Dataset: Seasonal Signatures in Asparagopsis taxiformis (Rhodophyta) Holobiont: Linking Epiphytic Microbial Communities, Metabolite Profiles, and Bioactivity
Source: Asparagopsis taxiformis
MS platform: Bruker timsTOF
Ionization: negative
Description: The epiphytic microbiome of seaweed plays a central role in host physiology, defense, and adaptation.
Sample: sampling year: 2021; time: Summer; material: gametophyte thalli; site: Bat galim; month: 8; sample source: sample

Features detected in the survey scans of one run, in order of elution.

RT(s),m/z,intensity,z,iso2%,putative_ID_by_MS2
660,704.572,3.7e3,-,-,
660,765.557,3.6e3,-,-,
660,525.311,3.6e3,1,-,
662,116.929,2.5e5,-,-,
662,305.198,3.6e4,1,9,
662,365.164,1.3e4,-,-,
662,497.110,7.7e3,-,-,
662,409.012,5.2e3,-,-,
662,723.455,5.2e3,-,-,
662,499.108,4.2e3,-,-,
662,495.111,3.5e3,-,-,
664,114.934,1.3e4,-,-,
664,467.411,5.1e3,1,-,
664,549.384,4.8e3,-,-,
664,838.541,3.7e3,-,-,
666,821.542,3.4e5,1,13,
666,519.391,2.4e5,1,13,
666,835.558,1.3e5,1,14,
666,811.513,6.5e4,1,42,
666,775.536,1.8e4,1,18,
666,450.296,1.8e4,-,-,
666,893.473,8.7e3,1,23,
666,720.296,6.1e3,1,-,
666,476.387,3.9e3,-,-,
666,452.018,3.6e3,-,-,
668,481.426,3.0e4,-,-,
668,648.312,2.1e4,1,-,
668,668.318,1.8e4,1,-,
668,409.442,8.4e3,-,-,
668,662.328,7.5e3,1,-,
668,547.422,6.1e3,-,-,
668,453.432,5.2e3,-,-,
668,351.203,3.9e3,-,-,
670,311.296,1.6e4,-,-,
672,434.309,1.5e4,1,-,
672,872.545,4.6e3,1,-,
672,343.021,3.8e3,-,-,
674,337.312,7.8e3,-,-,
674,680.620,5.6e3,1,-,
674,587.215,3.8e3,-,-,
674,717.604,3.5e3,-,-,
675,726.626,6.9e3,-,-,
676,817.568,5.7e3,1,-,
677,716.604,6.9e3,-,-,
677,535.521,4.3e3,1,-,
677,595.458,4.0e3,1,-,
678,581.527,5.6e4,1,9,
678,595.542,1.3e4,1,-,
679,571.498,1.5e4,1,34,
679,367.301,3.4e3,-,-,
680,483.348,8.1e3,1,-,
686,282.281,2.5e4,1,-,
688,100.934,2.1e4,-,-,
688,672.274,4.4e3,1,-,
689,686.309,1.2e5,1,6,
690,700.325,3.6e4,1,7,
690,676.280,1.2e4,1,37,
690,516.288,4.5e3,1,-,
692,115.921,3.4e3,-,-,
696,236.917,2.3e4,-,-,
696,237.916,3.6e3,-,-,
697,154.948,5.1e3,-,-,
699,238.913,1.3e4,-,-,
700,118.925,2.0e4,-,-,
700,122.970,1.5e4,-,-,
700,318.886,4.7e3,-,-,
700,238.892,3.7e3,-,-,
701,200.893,9.3e3,-,-,
701,178.945,5.9e3,-,-,
701,240.908,4.2e3,-,-,
703,134.895,5.2e4,-,-,
703,276.875,2.7e4,-,-,
703,277.875,6.2e3,-,-,
703,198.897,6.0e3,-,-,
703,135.895,5.9e3,-,-,
703,216.854,3.4e3,-,-,
704,136.892,1.8e4,-,-,
704,278.872,6.2e3,-,-,
704,226.831,4.6e3,-,-,
704,180.941,3.8e3,-,-,
704,158.939,3.5e3,-,-,
708,196.903,5.5e3,-,-,
708,352.861,5.4e3,-,-,
708,354.853,4.1e3,-,-,
709,274.880,3.3e3,-,-,
713,138.911,3.9e3,-,-,
713,286.891,3.5e3,-,-,
717,246.898,3.8e3,-,-,
719,284.868,3.4e3,-,-,
720,178.903,4.1e3,-,-,
721,240.871,3.6e3,-,-,
722,244.875,6.1e3,-,-,
725,350.870,3.9e3,-,-,
726,194.906,4.2e4,-,-,
726,176.896,5.0e3,-,-,
728,440.861,1.2e4,-,-,
728,312.915,9.0e3,-,-,
729,206.950,1.1e4,-,-,
730,546.826,4.3e3,-,-,
731,400.868,2.5e4,1,-,
731,228.932,1.9e4,-,-,
731,416.842,3.8e3,-,-,
732,334.897,2.4e4,1,-,
732,294.904,1.8e4,-,-,
732,612.797,6.1e3,-,-,
732,272.884,4.9e3,-,-,
733,188.940,2.9e4,-,-,
733,144.976,9.8e3,-,-,
733,506.833,7.5e3,-,-,
733,195.906,7.1e3,-,-,
733,367.883,5.2e3,-,-,
733,347.887,5.2e3,1,-,
736,100.986,8.5e3,-,-,
739,370.873,4.7e3,-,-,
739,436.844,4.0e3,-,-,
739,141.017,3.3e3,-,-,
748,264.909,5.4e3,-,-,
748,330.881,3.3e3,-,-,
751,224.916,5.2e3,-,-,
767,260.893,3.8e3,-,-,
773,174.947,4.2e3,-,-,
776,196.895,1.5e4,-,-,
779,194.947,8.2e3,-,-,
781,176.936,1.8e4,-,-,
783,256.903,8.2e3,-,-,
783,178.885,3.4e3,-,-,
819,100.986,5.0e3,-,-,
821,144.976,4.1e3,-,-,
821,144.965,3.9e3,-,-,
823,261.060,7.7e3,-,-,
823,301.052,3.8e3,-,-,
824,239.078,3.1e4,1,7,
824,221.067,4.5e3,-,-,
825,182.989,3.5e3,-,-,
826,293.176,5.5e4,1,-,C17H25O4-
826,236.106,1.7e4,1,-,
826,221.155,9.4e3,-,-,
826,315.158,5.8e3,-,-,
826,220.147,5.0e3,-,-,
829,206.950,9.3e3,-,-,
830,188.940,2.3e4,-,-,
830,294.904,9.4e3,-,-,
830,122.968,8.0e3,-,-,
830,400.868,7.1e3,-,-,
831,334.897,1.1e4,-,-,
831,140.978,3.6e3,-,-,
832,228.932,1.3e4,-,-,
833,440.861,3.5e3,-,-,
834,312.915,4.6e3,-,-,
834,204.914,3.8e3,-,-,
835,277.184,7.3e3,-,-,
836,221.155,8.2e3,-,-,
837,235.122,1.2e4,-,-,
837,265.149,7.6e3,-,-,
837,244.875,5.0e3,-,-,
837,292.193,4.7e3,-,-,
839,291.200,5.5e3,-,-,
840,311.169,5.5e3,-,-,
841,309.175,4.3e3,-,-,
843,353.201,3.4e3,-,-,
843,305.216,3.3e3,-,-,
845,325.185,3.4e3,-,-,
853,473.283,4.4e3,-,-,
859,365.164,7.9e3,1,-,
859,199.171,5.2e3,-,-,
861,429.247,3.4e3,-,-,
862,100.934,4.2e3,-,-,
862,330.291,4.2e3,-,-,
864,299.260,5.3e3,-,-,
865,407.265,2.7e4,-,-,
866,225.186,4.9e3,-,-,
866,467.287,4.8e3,1,-,
867,305.198,1.6e4,-,-,
868,509.362,5.0e3,1,47,
868,445.240,4.8e3,-,-,
868,444.244,3.7e3,-,-,
869,389.309,9.3e3,-,-,
870,329.288,1.4e4,-,-,
870,473.385,7.8e3,1,-,
870,213.186,4.1e3,-,-,
872,443.242,9.6e3,-,-,
872,408.268,7.9e3,-,-,
872,306.200,4.1e3,-,-,
872,453.271,4.0e3,1,-,
874,134.895,5.2e3,-,-,
874,533.406,3.3e3,-,-,
876,154.948,3.3e3,-,-,
879,205.160,3.8e4,1,-,
880,239.202,4.9e3,-,-,
880,172.958,3.3e3,-,-,
888,227.202,5.2e4,1,-,
